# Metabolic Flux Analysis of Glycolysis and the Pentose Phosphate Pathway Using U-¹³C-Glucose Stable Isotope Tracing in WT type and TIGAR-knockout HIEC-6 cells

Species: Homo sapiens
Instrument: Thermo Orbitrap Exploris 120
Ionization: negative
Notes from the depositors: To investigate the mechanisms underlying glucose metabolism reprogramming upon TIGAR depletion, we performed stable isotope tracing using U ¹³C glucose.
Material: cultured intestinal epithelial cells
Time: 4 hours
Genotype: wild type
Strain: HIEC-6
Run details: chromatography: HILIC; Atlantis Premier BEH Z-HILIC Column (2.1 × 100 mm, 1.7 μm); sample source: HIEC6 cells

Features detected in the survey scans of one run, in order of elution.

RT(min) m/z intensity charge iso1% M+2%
0.55 215.1653 4.0e5 - - -
0.55 530.3012 3.4e5 1 31 47
0.55 566.3464 3.4e5 1 32 -
0.55 563.3467 3.4e5 - - -
0.55 509.2884 3.2e5 1 25 -
0.55 566.3828 2.9e5 1 37 -
0.55 612.2612 2.6e5 - - -
0.55 529.2581 1.7e5 - - -
0.56 401.0878 1.2e6 1 18 -
0.56 540.3672 7.6e5 1 28 -
0.56 464.3147 6.4e5 1 21 -
0.56 578.3464 6.0e5 1 37 -
0.56 462.2991 5.3e5 1 28 -
0.56 636.3495 4.4e5 1 35 -
0.56 540.3309 4.3e5 1 27 -
0.56 256.1919 3.9e5 - - -
0.56 600.3309 3.8e5 1 35 -
0.56 335.1477 3.0e5 - - -
0.56 353.0698 2.7e5 - - -
0.56 197.1183 2.6e5 - - -
0.56 287.2229 2.4e5 - - -
0.56 237.1497 2.1e5 - - -
0.56 608.3936 1.8e5 - - -
0.56 108.0455 1.6e5 - - -
0.56 239.1290 1.6e5 - - -
0.56 94.0298 9.9e5 - - -
0.56 209.0948 9.6e5 - - -
0.56 526.2944 9.1e5 1 23 -
0.56 498.2628 8.9e5 1 31 -
0.56 185.1183 8.7e5 1 11 -
0.56 436.2834 8.4e5 1 25 -
0.56 187.1339 8.0e5 - - -
0.56 452.2783 7.3e5 1 22 -
0.56 172.9914 6.8e5 - - -
0.56 526.3147 6.5e5 1 24 34
0.56 177.0921 6.1e5 - - -
0.56 349.1059 3.7e5 - - -
0.56 149.0608 3.6e5 - - -
0.56 249.0322 3.4e5 - - -
0.56 241.1445 3.0e5 - - -
0.56 165.0557 2.9e5 - - -
0.56 444.2240 2.8e5 - - -
0.56 221.0819 2.8e5 - - -
0.56 365.1176 2.8e5 - - -
0.56 267.1602 2.6e5 - - -
0.56 502.2947 2.4e5 - - -
0.56 183.1027 2.3e5 - - -
0.56 435.2517 2.3e5 1 24 -
0.56 181.0506 2.2e5 - - -
0.56 295.1551 2.1e5 - - -
0.56 227.1289 2.1e5 - - -
0.56 487.3056 2.0e5 - - -
0.56 476.2782 1.9e5 - - -
0.56 650.4402 1.8e5 - - -
0.56 409.2360 1.7e5 - - -
0.56 391.2855 1.6e5 - - -
0.56 692.4515 1.6e5 - - -
0.57 285.1262 9.1e5 1 14 -
0.57 193.0904 8.7e5 - - -
0.57 329.1905 7.9e5 1 16 -
0.57 664.4196 6.6e5 1 29 -
0.57 134.0472 4.3e5 - - -
0.57 450.2627 3.7e5 - - -
0.57 690.4349 3.6e5 1 50 -
0.57 173.1183 3.3e5 - - -
0.57 514.3245 2.7e5 - - -
0.57 248.0800 2.6e5 - - -
0.57 129.0921 2.2e5 - - -
0.57 296.0823 2.2e5 - - -
0.57 498.2895 7.6e5 1 33 -
0.57 380.2207 3.6e5 - - -
0.57 342.1014 3.2e5 - - -
0.57 333.0916 2.7e5 1 19 -
0.57 166.0146 2.6e5 - - -
0.57 201.0255 2.3e5 - - -
0.58 141.0169 1.6e6 - - -
0.58 433.0167 8.4e5 1 18 -
0.58 289.1017 7.1e5 1 15 -
0.58 389.0269 5.9e5 1 13 -
0.58 74.0070 4.8e5 - - -
0.58 418.0690 2.7e5 - - -
0.58 415.0945 2.0e5 - - -
0.58 168.9894 1.2e6 - - -
0.58 171.1027 4.4e5 - - -
0.58 154.9474 2.6e5 - - -
0.61 112.9856 1.1e6 1 4 -
0.61 195.9058 3.5e5 - - -
0.62 165.8373 3.7e5 - - -
0.62 118.9269 2.8e5 - - -
0.63 236.9528 2.1e5 - - -
0.64 163.8403 3.5e5 - - -
0.65 136.8917 1.3e6 - - -
0.65 160.9357 1.3e6 - - -
0.66 112.9856 4.3e5 - - -
0.66 117.9287 1.1e6 - - -
0.66 135.8948 4.9e5 - - -
0.66 73.0295 3.5e5 - - -
0.66 118.9269 3.2e5 - - -
0.66 161.9136 2.8e5 - - -
0.67 119.9470 2.1e5 - - -
0.67 142.9250 3.2e5 - - -
0.67 112.9856 2.6e5 - - -
0.68 160.9355 1.4e6 - - -
0.68 117.9287 1.1e6 - - -
0.68 161.9136 2.7e5 - - -
0.69 135.8948 4.6e5 - - -
0.69 144.8664 1.7e5 - - -
0.70 114.9344 4.4e5 - - -
0.71 171.1026 4.2e5 - - -
0.71 117.9287 1.2e6 - - -
0.71 160.9358 1.1e6 - - -
0.71 163.8403 3.9e5 - - -
0.71 119.9470 2.2e5 - - -
0.71 229.9298 2.1e5 - - -
0.72 114.9493 3.5e5 - - -
0.72 142.9250 3.2e5 - - -
0.73 132.9002 2.3e5 - - -
0.73 162.9028 2.0e5 - - -
0.74 159.9392 5.2e5 - - -
0.74 207.0121 4.4e5 1 11 6
0.74 165.8373 4.4e5 - - -
0.74 171.1027 4.2e5 - - -
0.74 118.9269 2.7e5 - - -
0.74 116.9304 2.0e5 - - -
0.74 164.9000 1.8e5 - - -
0.75 168.9894 1.3e6 - - -
0.76 304.9791 3.1e5 - - -
0.76 119.9470 2.6e5 - - -
0.77 135.8948 4.4e5 - - -
0.77 114.9493 3.1e5 - - -
0.77 118.9269 3.0e5 - - -
0.78 160.9357 1.2e6 - - -
0.78 117.9287 1.1e6 - - -
0.78 159.9392 5.7e5 - - -
0.78 119.9470 2.9e5 - - -
0.78 183.1027 2.2e5 - - -
0.78 132.9002 2.1e5 - - -
0.78 85.0043 2.8e5 - - -
0.78 116.9725 1.7e5 - - -
0.79 115.0765 2.7e5 - - -
0.79 101.0608 3.7e5 - - -
0.79 165.8373 3.6e5 - - -
0.80 163.8403 3.6e5 - - -
0.80 159.9392 5.2e5 - - -
0.80 285.1261 2.9e5 - - -
0.80 115.0765 2.8e5 - - -
0.81 117.9287 1.1e6 - - -
0.81 118.9269 2.8e5 - - -
0.81 114.9493 2.9e5 - - -
0.83 114.9343 4.4e5 - - -
0.83 154.9474 2.1e5 - - -
0.84 160.9355 1.2e6 - - -
0.84 111.0200 1.8e5 - - -
0.84 228.1605 1.7e5 - - -
0.85 114.9493 2.9e5 - - -
0.85 146.9660 5.9e5 - - -
0.85 371.0594 1.6e5 1 24 -
0.87 186.8465 4.9e5 - - -
0.87 213.8656 2.0e5 - - -
0.88 157.9009 1.2e6 - - -
0.88 233.8586 3.8e5 1 7 20
0.88 188.8437 3.5e5 - - -
0.88 174.8840 2.9e5 - - -
0.88 142.9533 2.1e5 - - -
0.88 231.8614 1.8e5 - - -
0.88 290.9123 1.6e5 - - -
0.88 178.8804 1.6e5 - - -
0.88 168.9150 1.6e5 - - -
0.88 168.9893 1.2e6 - - -
0.88 189.9075 2.3e5 - - -
0.89 186.8466 4.9e5 - - -
0.89 129.0557 2.0e5 - - -
0.91 117.9287 9.1e5 - - -
0.91 149.0608 2.0e5 - - -
0.91 137.0357 1.8e5 - - -
0.92 159.9392 4.5e5 - - -
0.93 160.9355 1.2e6 - - -
0.93 168.9893 1.1e6 - - -
0.93 117.9287 1.0e6 - - -
0.93 136.8917 1.0e6 - - -
0.93 166.0509 3.5e5 - - -
0.94 150.0561 1.2e6 - - -
0.94 159.9392 4.6e5 - - -
0.94 119.9470 3.3e5 - - -
0.94 192.0666 2.6e5 - - -
0.94 146.9660 5.9e5 - - -
0.94 118.9269 2.9e5 - - -
0.94 143.9915 1.7e5 - - -
0.95 168.9893 1.1e6 - - -
0.95 92.9280 2.0e5 - - -
0.95 142.9250 3.1e5 - - -
0.96 150.0561 1.7e6 1 9 -
0.96 117.9287 1.0e6 - - -
0.96 267.9919 3.5e5 1 6 -
0.96 249.9813 1.6e5 1 14 -
0.96 192.0666 2.9e5 - - -
0.96 122.0612 2.0e5 - - -
0.97 166.0510 8.6e5 1 11 -
0.97 158.0823 3.2e5 - - -
0.97 161.9357 1.6e5 - - -
0.97 163.8403 2.7e5 - - -
0.97 138.0561 1.8e5 - - -
0.98 160.9355 1.2e6 - - -
0.98 201.0255 1.7e5 - - -
0.99 168.9894 1.2e6 - - -
0.99 117.9287 9.7e5 - - -
0.99 159.9392 5.4e5 1 6 -
0.99 132.9002 1.9e5 - - -
1.00 163.8403 3.0e5 - - -
1.01 117.9287 9.9e5 - - -
1.01 165.8373 3.4e5 - - -
1.01 142.9250 3.0e5 - - -
1.01 160.9355 1.2e6 - - -
1.01 136.8917 1.1e6 - - -
1.01 118.9269 2.6e5 - - -
1.02 168.9894 1.2e6 - - -
1.02 158.0823 5.5e5 1 10 -
1.04 119.9470 3.6e5 - - -
1.04 157.0870 1.8e5 - - -
1.04 161.9136 2.0e5 - - -
1.05 160.9357 1.1e6 - - -
1.05 132.9002 1.7e5 - - -
1.06 141.0170 1.4e6 - - -
1.06 139.0765 6.8e5 - - -
1.06 375.0308 3.4e5 - - -
1.06 101.0608 4.2e5 - - -
1.07 117.9287 1.0e6 - - -
1.07 163.8403 3.0e5 - - -
1.07 114.9493 3.0e5 - - -
1.08 141.0170 1.3e6 - - -
1.08 158.0823 4.5e5 - - -
1.08 168.9894 1.2e6 - - -
1.08 369.0544 2.0e5 - - -
1.08 141.9238 2.0e5 - - -
1.08 217.8539 1.9e5 - - -
1.08 162.0772 1.7e5 - - -
1.09 136.8917 1.3e6 - - -
1.09 135.8948 4.3e5 1 10 -
1.09 268.0439 8.0e5 1 12 -
1.09 389.1218 7.3e5 1 21 -
1.09 322.9841 4.4e5 - - -
1.09 263.0069 3.1e5 1 15 -
1.09 433.0857 2.7e5 - - -
1.09 300.0051 2.2e5 1 14 -
1.10 216.8538 9.6e5 - - -
1.10 117.9287 9.0e5 - - -
1.10 205.0482 4.9e5 1 11 -
1.10 264.9810 3.7e5 1 11 -
1.10 411.1037 3.1e5 1 22 -
1.10 241.0249 2.8e5 1 11 36
1.10 118.9269 2.5e5 - - -
1.10 303.0253 1.8e5 1 24 -
1.10 290.0258 1.7e5 - - -
1.10 99.9258 2.3e5 - - -
1.10 316.8901 2.0e5 - - -
1.11 287.0513 7.2e5 1 13 -
1.11 238.9128 4.0e5 - - -
1.11 265.0694 2.3e5 - - -
1.11 132.9002 2.1e5 - - -
1.11 205.0482 4.5e5 - - -
1.11 283.9914 1.7e5 - - -
1.12 101.0608 5.3e5 1 8 -
1.12 161.9136 2.4e5 - - -
1.12 136.8917 1.3e6 - - -
1.12 159.9392 5.5e5 - - -
1.13 168.9894 1.2e6 - - -
1.13 160.9355 1.1e6 - - -
1.13 120.0316 1.9e5 - - -
1.13 141.0170 1.4e6 - - -
1.13 135.8948 4.8e5 - - -
1.15 165.8373 2.6e5 - - -
1.18 134.0472 3.8e5 1 9 -
1.19 117.9287 1.0e6 - - -
1.19 114.9493 2.8e5 - - -
1.19 142.9250 2.5e5 - - -
1.19 172.9579 2.1e5 - - -
1.20 160.9355 1.1e6 - - -
1.20 146.9660 6.7e5 - - -
1.20 134.0473 4.3e5 - - -
1.20 118.9269 2.5e5 - - -
1.20 132.9002 1.6e5 - - -
1.21 119.9470 3.7e5 - - -
1.21 522.2838 1.8e5 - - -
1.22 146.9660 6.4e5 - - -
1.22 600.3238 3.9e5 - - -
1.22 142.9250 2.5e5 - - -
1.22 143.9914 1.6e5 - - -
1.22 159.9392 4.9e5 - - -
1.23 132.9002 1.6e5 - - -
1.23 135.8948 3.4e5 - - -
1.24 114.9492 2.6e5 - - -
1.24 84.9512 5.9e5 - - -
1.25 114.9343 4.1e5 - - -
1.25 135.8948 3.5e5 - - -
1.25 167.9317 3.2e5 - - -
1.25 154.9474 2.1e5 - - -
1.26 120.0316 1.7e5 - - -
1.26 168.9894 1.1e6 - - -
1.26 85.0043 2.8e5 - - -
1.26 619.2889 2.2e5 - - -
1.27 136.8917 8.8e5 - - -
1.27 146.9660 6.0e5 - - -
1.27 599.3203 1.2e6 - - -
1.27 159.9392 4.4e5 - - -
1.28 136.8917 8.6e5 - - -
1.29 160.9358 9.7e5 - - -
1.29 159.9392 4.2e5 - - -
1.30 119.9470 3.9e5 - - -
1.30 142.9250 2.5e5 - - -
1.31 194.9058 1.6e6 - - -
1.31 160.9355 1.1e6 - - -
1.31 118.9269 2.2e5 - - -
1.31 114.9493 2.7e5 - - -
1.31 168.9893 1.1e6 - - -
1.31 160.9358 1.0e6 - - -
1.31 136.8919 7.6e5 - - -
1.32 146.9660 6.8e5 - - -
1.32 117.9287 8.7e5 - - -
1.33 160.9358 1.0e6 - - -
1.33 92.9280 2.0e5 - - -
1.33 163.8403 1.9e5 - - -
1.33 161.9136 1.8e5 - - -
1.34 168.9894 1.0e6 - - -
1.34 159.9392 4.5e5 - - -
1.34 118.9269 2.4e5 - - -
1.35 114.9493 2.8e5 - - -
1.36 126.9050 1.5e6 - - -
1.36 226.8303 3.9e5 - - -
1.36 597.3046 3.4e5 - - -
1.36 144.0666 1.6e5 - - -
1.37 160.9355 1.1e6 - - -
1.37 136.8919 8.9e5 - - -
1.38 198.0884 5.9e5 - - -
1.38 73.0295 2.7e5 - - -
1.38 279.0390 4.4e5 1 11 29
1.38 135.8948 3.1e5 - - -
1.38 200.0564 1.8e5 - - -
1.39 243.0623 9.9e5 - - -
1.40 168.9894 1.0e6 - - -
1.40 160.9357 9.8e5 - - -
1.40 146.9660 7.5e5 - - -
1.40 159.9392 4.5e5 - - -
1.40 119.9470 3.4e5 - - -
1.41 118.9269 2.4e5 - - -
1.41 135.0313 6.2e5 1 7 -
1.41 142.9250 2.5e5 - - -
1.41 114.9493 2.3e5 - - -
1.42 136.8917 7.6e5 - - -
1.42 168.9894 1.1e6 - - -
1.43 192.0666 3.0e5 - - -
1.44 112.0517 4.6e5 - - -
1.44 85.0043 2.2e5 - - -
1.44 117.9287 9.3e5 - - -
1.44 114.9341 4.4e5 - - -
1.44 143.9914 1.9e5 - - -
1.45 100.9336 1.6e5 - - -
1.45 158.9393 1.7e6 - - -
1.45 121.0295 1.3e6 1 9 -
1.45 160.9358 8.0e5 - - -
1.45 114.9493 2.8e5 - - -
1.45 135.8948 2.7e5 - - -
1.45 201.0255 2.0e5 - - -
1.45 192.0666 3.8e5 1 13 -
1.45 154.9474 2.4e5 - - -
1.46 119.9470 3.0e5 - - -
1.47 136.8917 7.3e5 - - -
1.48 136.8918 7.8e5 - - -
1.48 83.0251 2.0e5 - - -
1.49 110.9758 2.3e5 - - -
1.50 271.9404 2.1e5 - - -
1.50 120.0316 1.9e5 - - -
1.50 168.9894 1.0e6 - - -
1.50 119.9470 3.5e5 - - -
1.50 172.9579 1.9e5 - - -
1.51 305.0231 2.1e5 - - -
1.51 201.0255 2.1e5 - - -
1.52 119.9470 3.5e5 - - -
1.52 118.9269 2.2e5 - - -
1.53 160.9355 9.8e5 - - -
1.53 116.9725 3.2e5 - - -
1.53 234.9915 3.0e5 - - -
1.53 143.9914 2.4e5 - - -
1.53 201.0255 2.3e5 1 18 -
1.54 168.9894 9.9e5 - - -
1.55 209.0455 7.1e5 1 12 -
1.55 136.8917 6.4e5 - - -
1.55 142.9250 2.1e5 - - -
1.56 121.0295 2.4e5 - - -
1.56 154.9474 2.2e5 - - -
1.56 191.9838 1.8e5 - - -
1.57 160.9358 5.1e5 - - -
1.57 208.1190 4.3e5 1 10 -
1.57 135.8948 3.0e5 - - -
1.58 144.8664 4.1e5 - - -
1.58 190.8593 3.3e5 - - -
1.58 173.8824 6.2e5 - - -
1.58 216.8804 4.7e5 - - -
1.58 192.8563 2.3e5 - - -
1.59 223.0284 1.4e6 - - -
1.59 106.9184 1.1e6 - - -
